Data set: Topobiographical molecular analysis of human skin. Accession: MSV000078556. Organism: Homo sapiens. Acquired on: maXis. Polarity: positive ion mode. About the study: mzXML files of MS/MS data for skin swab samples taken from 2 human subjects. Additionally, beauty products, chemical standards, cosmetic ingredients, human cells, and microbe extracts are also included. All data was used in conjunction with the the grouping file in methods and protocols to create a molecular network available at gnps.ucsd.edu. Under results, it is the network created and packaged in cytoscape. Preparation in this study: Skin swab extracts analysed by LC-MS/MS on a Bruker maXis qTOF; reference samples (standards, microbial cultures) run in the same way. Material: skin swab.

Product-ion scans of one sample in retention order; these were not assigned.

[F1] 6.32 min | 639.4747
- strong [>30%]: 157.1206
- medium [10-30%]: 175.1325	215.1623	227.2003	233.1695	255.2301	273.2027	312.2188	349.2740	639.4703
- weak [<10%]: 137.1330	151.1131	173.1630	256.2483	302.1846	340.1494	389.2913	609.3561

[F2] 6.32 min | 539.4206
- strong [>30%]: 115.1114	173.1536
- medium [10-30%]: 93.0720	105.0684	117.0915	174.1559	175.1309	227.1959	229.1392	231.1933	232.1963	243.1557	279.2198	289.2342	423.2259	437.2097	498.4998	537.3409

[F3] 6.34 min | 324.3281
- strong [>30%]: 285.2787	324.3259
- medium [10-30%]: 267.2613	286.2832
- weak [<10%]: 91.0500	125.0534	125.0978	128.0616	135.1149	159.1103	161.0976	167.1414	214.0012	277.2267	282.0525	296.2864	299.0855	322.2616

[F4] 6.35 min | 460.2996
- strong [>30%]: 363.3079
- medium [10-30%]: 195.1189	364.3151	380.3359
- weak [<10%]: 142.0753	143.0818	166.0918	191.1051	203.1400	206.9291	208.9618	217.1098	243.1302	299.0958	333.1420	353.0443	443.3160	458.2810

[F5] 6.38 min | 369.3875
- strong [>30%]: 369.3829
- medium [10-30%]: 324.3257
- weak [<10%]: 127.1498	132.0840	147.1147	227.1252	233.1747	271.0744	325.3284	327.1944	335.3557	345.2023	351.1531	352.3612	355.1047	367.1423	367.2514	367.4016

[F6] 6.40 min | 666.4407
- strong [>30%]: 184.0726	666.4308
- medium [10-30%]: 124.9996
- weak [<10%]: 167.0798	177.1150	185.0764	190.1171	219.1183	257.0543	281.2464	365.1335	369.1722	370.2616	371.1611	395.2413	663.4502	664.3771	664.7632

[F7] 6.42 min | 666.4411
- strong [>30%]: 184.0728	666.4330
- medium [10-30%]: 124.9986
- weak [<10%]: 98.9840	104.1088	124.0802	125.0957	145.1081	185.0731	281.0068	281.2432	283.2576	365.1302	369.2391	485.3151	564.3531	615.4296	663.4387

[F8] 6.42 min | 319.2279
- strong [>30%]: 93.0690	109.0993	125.0957	149.1328	163.1457	211.2061	213.1857	247.2405	265.2523	283.2639	284.2758
- medium [10-30%]: 95.0853	121.0639	151.0912	159.1229	200.1764	299.2473	300.2903

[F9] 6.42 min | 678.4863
- strong [>30%]: 99.0813	111.0468	125.0935	133.0839	135.1012	250.1586	281.2457	305.1643	337.1023	362.2070	365.1365	366.1316	435.8839	503.3138	615.9259	661.4529	662.4622	663.4243

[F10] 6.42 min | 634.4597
- strong [>30%]: 133.0844	291.2321	319.2235	323.2507	337.0996	491.2827	617.4211	618.4185
- medium [10-30%]: 113.0587	219.1095	265.1617	281.2442	320.2194	335.2553	338.2346	557.4392	600.4423	631.3839

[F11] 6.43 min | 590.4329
- strong [>30%]: 573.3981	574.3973	590.4261
- medium [10-30%]: 133.0832	247.2080	275.1618	281.2418	448.2620	512.4191	573.3307	575.4155	588.3714
- weak [<10%]: 113.0566	253.2149	265.1529	447.2580	557.3734	587.4039

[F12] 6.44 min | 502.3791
- strong [>30%]: 407.3329
- medium [10-30%]: 133.0842	177.1087	359.2084	360.2081	408.3354	413.2239	424.3622	485.3468	500.3899
- weak [<10%]: 135.1150	211.0912	211.1287	247.2016	281.2435	425.3687	426.3687	486.3521

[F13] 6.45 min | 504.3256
- strong [>30%]: 407.3348	408.3366	424.3615
- medium [10-30%]: 133.0847	177.1107	359.2065	485.3453	502.3700
- weak [<10%]: 209.1196	221.1377	239.1484	257.2478	291.2275	292.2342	317.2441	409.3416	425.3654	486.3508

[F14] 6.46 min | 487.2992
- strong [>30%]: 407.3366
- medium [10-30%]: 133.0862	239.1470	408.3357
- weak [<10%]: 121.0354	135.0942	177.1087	195.1184	218.1365	221.1379	240.1546	257.2478	301.2800	329.2065	409.3381	471.3853	485.2845	485.3453

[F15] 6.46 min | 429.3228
- strong [>30%]: 133.0831	324.3248	325.3326
- medium [10-30%]: 91.0519	121.1032	141.0723	144.0968	147.0858	155.0835	158.0963	165.0890	165.1247	165.1631	227.0735	257.1849	278.2275	393.2771	427.3110

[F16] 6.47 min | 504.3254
- strong [>30%]: 407.3348	424.3615
- medium [10-30%]: 359.2042	408.3368	425.3676	485.3475
- weak [<10%]: 121.0639	133.0842	177.1115	239.1487	257.2477	271.1502	291.2256	319.2896	409.3416	429.3194	486.3491	502.3750

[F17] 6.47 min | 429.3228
- strong [>30%]: 429.3175
- medium [10-30%]: 324.3220
- weak [<10%]: 117.0747	124.1082	157.0159	159.0754	186.1522	201.1447	222.1840	254.1144	270.2308	285.2474	324.3899	333.2150	396.3227	411.3269	427.2796	427.3220

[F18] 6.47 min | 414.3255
- strong [>30%]: 271.1521
- medium [10-30%]: 105.0318	149.1329	163.0763	165.0903	177.1124	272.1554	397.2946
- weak [<10%]: 89.0597	134.0910	209.1176	210.1206	227.1294	273.1549	291.2266	335.2614	370.2236	400.2892

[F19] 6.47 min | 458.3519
- strong [>30%]: 315.1781	441.3189	442.3254
- medium [10-30%]: 133.0858	165.0871	195.1780	209.1167	235.1311	271.1552	316.1823
- weak [<10%]: 105.0094	135.1151	143.0725	175.1020	256.1150	291.2343	317.1777	370.7593

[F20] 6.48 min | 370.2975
- strong [>30%]: 227.1282	324.3252
- medium [10-30%]: 105.0665	133.0851	139.0747	165.0884	317.2855	325.3296	328.2026	353.2690	355.0687	361.1901	368.2752
- weak [<10%]: 155.1059	216.1299	223.1303	228.1625	268.9936

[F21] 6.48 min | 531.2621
- strong [>30%]: 529.3436	531.2546
- medium [10-30%]: 102.0660	155.0985	177.1077	221.1391	245.1353	249.1818	298.1675	413.2702	439.2515	452.3893	455.2253	493.3548	520.8675	523.8474
- weak [<10%]: 141.1102	219.1244

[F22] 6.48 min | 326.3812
- strong [>30%]: 285.2762	326.3777
- medium [10-30%]: 183.0981	303.2809	324.3201
- weak [<10%]: 99.9600	109.0987	128.0797	146.1014	149.0527	163.1280	165.1300	185.1472	189.1699	211.1520	248.2426	267.2683	307.2554

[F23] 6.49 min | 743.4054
- strong [>30%]: 483.3675
- medium [10-30%]: 484.3716
- weak [<10%]: 133.0811	177.1089	227.2386	245.1327	270.2455	281.2459	313.2731	415.2050	415.2465	485.3711	487.1496	503.3233	726.3987	727.5146	738.4952	740.9531

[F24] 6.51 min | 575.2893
- strong [>30%]: 575.2828
- weak [<10%]: 133.0832	142.9388	149.0592	163.0758	193.0867	207.1296	239.0816	271.1651	280.1145	341.1001	437.2342	455.3352	471.3259	495.3284	496.4225	539.3643	572.4502

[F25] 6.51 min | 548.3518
- strong [>30%]: 451.3613	468.3877
- medium [10-30%]: 452.3628	469.3916	473.3408	545.3409
- weak [<10%]: 133.0844	177.1112	221.1367	257.2413	283.1771	301.2697	323.2293	403.2367	407.3309	453.3681	470.3914	529.3733

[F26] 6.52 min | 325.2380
- strong [>30%]: 285.2749	325.2357
- weak [<10%]: 98.9814	103.0774	123.1311	125.1336	128.0662	153.0010	214.0276	217.2009	247.2361	265.2542	267.2637	268.2734	280.1059	285.1884	286.2817	323.2500

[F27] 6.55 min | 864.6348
- strong [>30%]: 864.6255
- medium [10-30%]: 848.6017
- weak [<10%]: 113.1349	133.0852	183.1427	257.2426	269.2447	283.2615	301.2690	325.1746	330.0434	443.9447	565.4176	752.8140	783.5234	822.3003	847.5986	849.5729

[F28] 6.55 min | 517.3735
- strong [>30%]: 517.3706
- medium [10-30%]: 227.1243	245.1367	261.2247	481.3428	514.3554	515.3656
- weak [<10%]: 117.0702	133.0902	148.1173	199.1224	208.1344	210.1179	254.2348	298.1673	334.2465	364.7772	508.3356

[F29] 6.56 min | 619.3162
- strong [>30%]: 619.3080
- medium [10-30%]: 499.3613
- weak [<10%]: 133.0851	134.0886	142.9382	221.1354	239.0862	243.1163	257.2433	265.1006	283.1198	287.1450	363.2433	371.2265	500.3618	515.3591	539.4149	540.4268

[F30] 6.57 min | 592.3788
- strong [>30%]: 496.3870	512.4124
- medium [10-30%]: 284.2624	297.2422	327.1996	495.3860	513.4143	517.3764	590.3912	590.4351
- weak [<10%]: 133.0827	205.0403	233.0781	239.1539	317.0977	341.1037	497.4389	514.4230

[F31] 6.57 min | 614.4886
- strong [>30%]: 614.4808
- medium [10-30%]: 173.1548	231.1919	269.2464	316.2969	597.4566	598.4585
- weak [<10%]: 133.0821	177.1121	189.0467	207.0494	243.1427	283.2593	290.7245	337.0961	408.6818	499.3654	612.4615

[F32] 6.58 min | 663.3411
- strong [>30%]: 663.3350
- medium [10-30%]: 543.3839
- weak [<10%]: 117.0912	133.0834	133.0983	142.9386	265.0970	283.1182	287.1446	365.1300	544.3881	545.3891	561.3958	563.4017	583.4392	584.4479	642.4922	659.5074

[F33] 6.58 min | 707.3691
- strong [>30%]: 707.3605
- medium [10-30%]: 587.4137	588.4155
- weak [<10%]: 177.1123	239.0894	287.1450	337.1077	353.2127	365.1340	366.1365	407.2791	589.4161	605.4197	606.4229	607.4291	608.4286	703.5419	704.5274

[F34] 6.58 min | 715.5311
- strong [>30%]: 157.1217	715.5339
- medium [10-30%]: 117.0887	133.0851	158.1242	161.1129	177.1133	215.1629	221.1367	255.2355	257.2471	273.2036	301.2744	309.1883	677.4595	697.5096	698.5193	699.5044

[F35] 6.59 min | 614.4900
- strong [>30%]: 173.1522	597.4570	614.4812
- medium [10-30%]: 231.1928	598.4574	599.4604
- weak [<10%]: 115.1112	177.1100	233.1703	289.2327	315.2875	321.2320	349.2557	365.1226	399.3667	415.2511	525.8170	612.4601

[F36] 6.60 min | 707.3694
- strong [>30%]: 707.3632
- medium [10-30%]: 587.4103	588.4149
- weak [<10%]: 133.0858	177.1106	239.0883	365.1354	366.1371	589.4146	605.4211	606.4221	607.4250	608.4305	627.4662	628.4648	686.4958	703.5335	704.5397

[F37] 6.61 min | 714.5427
- strong [>30%]: 157.1223	714.5347
- medium [10-30%]: 115.0717	215.1632	269.2413	273.2025	283.2662	291.2190	295.2540	371.2541	697.5092	700.4859
- weak [<10%]: 107.0854	407.2977	415.2435	506.3693	677.4444	712.9944

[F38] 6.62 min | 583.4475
- strong [>30%]: 133.0853	177.1104	221.1368	257.2437	265.1611	301.2725
- medium [10-30%]: 213.2192	255.2317	283.2581	302.2730	310.1908	311.2515	415.2529	416.2614	571.9005	581.2342
- weak [<10%]: 155.1009	283.1731

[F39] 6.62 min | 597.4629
- strong [>30%]: 583.4403
- medium [10-30%]: 133.0840	173.1525	177.1107	257.2452	301.2731	415.2520	584.4440
- weak [<10%]: 115.1118	169.1938	175.0996	213.2184	221.1368	231.1944	265.1613	309.1906	353.2182	597.4558

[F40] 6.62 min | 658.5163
- strong [>30%]: 641.4773	658.5092
- medium [10-30%]: 133.0849	221.1376	642.4810
- weak [<10%]: 124.0816	160.9716	161.1205	264.8424	265.1639	283.2611	310.1861	353.2115	362.2185	365.1379	383.7336	459.2798	617.4764

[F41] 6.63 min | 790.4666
- strong [>30%]: 693.4768	694.4778
- medium [10-30%]: 695.4742
- weak [<10%]: 97.1004	195.0780	311.2569	358.2655	362.2109	391.2112	435.2161	457.2157	675.4622	688.5182	689.5150	690.5345	696.4836	773.5630	783.0150

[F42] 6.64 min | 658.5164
- strong [>30%]: 658.5082
- medium [10-30%]: 641.4833	642.4826
- weak [<10%]: 121.0989	145.0842	265.1629	283.1708	295.2644	295.6882	309.1877	315.2877	354.2188	365.1353	459.2815	607.3120	623.4193	653.6053	655.3899

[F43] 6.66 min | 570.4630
- strong [>30%]: 553.4318	570.4579
- medium [10-30%]: 133.0868	221.1353	297.2359	371.2252	554.4356
- weak [<10%]: 105.0706	123.0782	177.1079	185.1391	271.2573	283.1787	298.2398	309.1900	353.2180	509.4030	555.4361

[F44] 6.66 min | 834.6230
- strong [>30%]: 834.6144
- weak [<10%]: 123.0826	133.0854	135.0759	167.0979	173.1506	177.1095	191.1094	219.8637	221.1302	231.2064	267.1685	283.2609	292.9630	340.9166	633.8775	817.5827	818.5690

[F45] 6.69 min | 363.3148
- strong [>30%]: 133.0849	149.1328	164.0764	195.1226	315.2241
- medium [10-30%]: 103.0727	106.0387	109.1020	140.9874	169.1968	177.1139	189.0959	211.1346	219.1037	231.1331	243.0970	317.2074	360.2007

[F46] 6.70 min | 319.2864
- strong [>30%]: 145.0841	201.1469
- medium [10-30%]: 146.0900	151.0949	229.1449	303.2151
- weak [<10%]: 95.0252	105.0664	107.0680	117.0136	137.1284	149.0211	173.0794	184.1124	187.1381	191.0997	221.1597	246.2228

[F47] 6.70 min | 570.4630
- strong [>30%]: 553.4278	554.4316	570.4555
- medium [10-30%]: 133.0845	177.1106	221.1373	327.2045	371.2288
- weak [<10%]: 183.2098	255.2460	265.1587	283.2600	315.2861	345.2397	366.8113	372.2286	481.2722	541.4919

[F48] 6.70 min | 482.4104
- strong [>30%]: 133.0849	283.1751	465.3764
- medium [10-30%]: 177.1098	183.2102	466.3821	482.4033
- weak [<10%]: 118.0877	143.1010	179.1103	191.1300	243.1521	265.1651	284.1810	315.2859	377.3249	399.3058	480.2870

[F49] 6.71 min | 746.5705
- strong [>30%]: 746.5606
- medium [10-30%]: 283.2607	729.5342
- weak [<10%]: 133.0837	177.1094	183.2080	221.1360	265.1662	272.1985	275.1896	325.1943	355.2798	389.9823	529.3242	547.3259	730.5349	731.5346	741.9785

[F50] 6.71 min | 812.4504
- strong [>30%]: 111.0433	177.0898	201.1117	283.2617	473.2766	577.3055	812.4403
- medium [10-30%]: 105.0338	221.1289	255.1554	273.1688	355.2751	377.1924	401.2187	601.3197	673.3735	795.4101	806.0190

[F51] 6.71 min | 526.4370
- strong [>30%]: 177.1118	327.1992	509.4040	510.4035
- medium [10-30%]: 113.1318	133.0850	183.2117	221.1365	315.2851	328.2083
- weak [<10%]: 107.0833	159.1129	265.1616	421.3425	465.3769	471.3447	491.3706	523.3523

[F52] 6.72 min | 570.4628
- strong [>30%]: 553.4300	570.4572
- medium [10-30%]: 133.0848	177.1126	371.2241	554.4272
- weak [<10%]: 221.1361	255.2350	265.1606	283.1797	309.1889	313.1942	315.2867	327.1975	353.2177	555.4343	564.3413	568.4266

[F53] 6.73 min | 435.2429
- strong [>30%]: 355.2815	421.3499
- medium [10-30%]: 239.1475	356.2816
- weak [<10%]: 95.0798	133.0845	147.0690	151.0970	167.1081	177.1117	190.1692	192.0712	240.1547	286.1594	299.2405	333.2910	357.2712	398.3014

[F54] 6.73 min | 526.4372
- strong [>30%]: 327.1993	509.4013	510.4030	526.4307
- medium [10-30%]: 133.0866	177.1096	221.1369	315.2895	328.2043
- weak [<10%]: 189.1670	255.2331	271.2607	283.1708	329.2069	444.3297	465.3754	466.3737	511.4095

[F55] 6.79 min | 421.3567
- strong [>30%]: 157.0125	185.0786	217.0320	239.1475	259.1513	273.0975	421.3538
- medium [10-30%]: 129.0177	133.0856	177.1103	195.1247	213.0735	260.1572	274.0982	329.1522	330.1594	361.2154	365.1880

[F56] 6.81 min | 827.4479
- strong [>30%]: 283.2605	425.2140
- medium [10-30%]: 426.2159
- weak [<10%]: 173.1561	177.1162	236.1532	241.1039	281.1382	283.1805	309.2762	375.1937	384.1891	403.2401	427.2197	469.9383	818.5204	819.5480	825.5336

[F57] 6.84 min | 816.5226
- strong [>30%]: 283.2610	813.5332	814.0406	814.5366	816.5163
- medium [10-30%]: 284.2626
- weak [<10%]: 111.0417	133.0836	177.1116	239.2350	243.1222	255.2248	349.1860	375.2025	481.2544	805.0248	805.5257	809.5505

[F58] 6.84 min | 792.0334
- strong [>30%]: 283.2617	284.2667	792.0224
- medium [10-30%]: 133.0852	783.0143	783.5142
- weak [<10%]: 177.1092	285.2639	311.3021	331.1729	437.2294	481.2560	569.3074	727.4255	784.5065	785.5010	789.5298	789.9578

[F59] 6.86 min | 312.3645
- strong [>30%]: 312.3603
- weak [<10%]: 97.0984	99.0437	105.0362	125.0579	133.1028	149.0599	155.1455	161.0952	199.0774	203.1799	215.1721	229.1154	293.2077	295.2609

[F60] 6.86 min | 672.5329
- strong [>30%]: 173.1524	672.5236
- medium [10-30%]: 101.0941	231.1936	283.2598	331.1879	655.4962	669.4382
- weak [<10%]: 100.0732	139.1098	174.1561	284.2607	289.2347	307.1751	339.2505	353.1711	565.0413	657.5034

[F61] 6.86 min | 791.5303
- strong [>30%]: 283.2619	791.5255
- medium [10-30%]: 284.2671
- weak [<10%]: 129.0603	133.0851	158.1039	177.1094	239.1429	349.1897	375.1882	464.2581	529.2418	631.4307	675.4722	752.9498	783.0062	783.5109	788.5062

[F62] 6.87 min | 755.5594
- strong [>30%]: 157.1211	215.1636	283.2622	752.4493	752.9513
- medium [10-30%]: 133.0835	158.1258	175.1348	177.1165	273.2010	312.3081	351.1905	497.3786	519.3688	751.5105	753.4728	753.9568	753.9977

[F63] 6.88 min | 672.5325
- strong [>30%]: 173.1522	672.5257
- medium [10-30%]: 115.1114	174.1561	231.1949	289.2376	655.4992	656.4987
- weak [<10%]: 117.0916	157.1188	175.1335	283.2611	307.2447	349.2541	353.1740	367.2672	425.3104	670.4151

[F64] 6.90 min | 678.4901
- strong [>30%]: 678.4829
- weak [<10%]: 115.1129	133.0868	146.0917	227.1262	283.2616	284.2711	331.1943	365.1333	434.9422	447.2952	505.3391	601.4262	672.9508	673.4551	674.5286	675.5393	676.4335

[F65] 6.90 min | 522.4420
- strong [>30%]: 143.1062	327.1988	443.3327	509.4041
- medium [10-30%]: 125.0933	145.1215	175.1282	177.1104	186.1276	217.1744	227.1738	283.2588	444.3395	489.3549	510.3902
- weak [<10%]: 106.0755	177.1669	423.3605

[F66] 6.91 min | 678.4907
- strong [>30%]: 678.4820
- medium [10-30%]: 283.2626
- weak [<10%]: 133.0845	133.1028	212.1296	284.2656	309.2790	337.1107	365.1345	369.2622	580.8309	658.0654	659.4521	664.4377	672.9451	673.4411	675.5450	676.4313

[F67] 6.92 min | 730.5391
- strong [>30%]: 255.2320	256.2362	283.2628	719.4446	727.9565	730.5299
- medium [10-30%]: 133.0845	261.1325	305.1494	309.2757	331.1712	377.2643	713.5071	719.9536	720.9573	728.4594	728.9603
- weak [<10%]: 284.2707

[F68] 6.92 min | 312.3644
- strong [>30%]: 312.3601
- medium [10-30%]: 149.0581
- weak [<10%]: 129.0694	135.0438	135.1130	155.1084	161.0940	193.1528	217.1804	237.0892	257.2202	279.7087	284.7085	293.2405	295.2336	310.2772	310.3472

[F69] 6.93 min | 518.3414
- strong [>30%]: 421.3522	438.3763
- medium [10-30%]: 422.3528	439.3838
- weak [<10%]: 124.9935	146.0749	177.0892	204.1532	229.1456	236.1748	239.1479	281.2464	283.2589	359.0132	423.3540	440.3804	462.3326	515.3502

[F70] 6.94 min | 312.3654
- strong [>30%]: 91.0501	95.0814	135.1174	145.0962	149.0605	149.1280	161.0978	178.1724	197.1522	224.1442	256.1531	261.1282	266.9075	275.2313	275.2808	293.2284	297.2615	306.1029

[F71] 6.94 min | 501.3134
- strong [>30%]: 239.1486	421.3498
- medium [10-30%]: 133.0854	133.1000	195.1224	281.2450	422.3543
- weak [<10%]: 161.0928	189.1161	264.0406	296.1978	313.1626	377.3168	424.3516	450.3602	485.2935	498.3667	499.3763

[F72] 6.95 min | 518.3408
- strong [>30%]: 421.3513	438.3759
- medium [10-30%]: 281.2448	282.2498	422.3536
- weak [<10%]: 105.0297	133.0844	177.0902	177.1136	219.2082	237.2202	239.1486	351.2315	378.2037	423.3539	439.3757	443.3279	508.8313

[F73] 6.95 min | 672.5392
- strong [>30%]: 115.1108	117.0891	173.1530	231.1937	233.1744	289.2354	655.4982
- medium [10-30%]: 175.1325	191.1630	232.2014	291.2148	292.2146	347.2777	355.2109	367.2670	521.4019	656.5018	667.9248

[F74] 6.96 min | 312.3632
- strong [>30%]: 312.3605
- weak [<10%]: 95.0853	97.1004	105.0359	112.0800	119.0489	121.0989	134.9164	147.1124	149.0595	161.0927	186.1331	206.9436	215.1459	239.2431	271.2675	294.2574
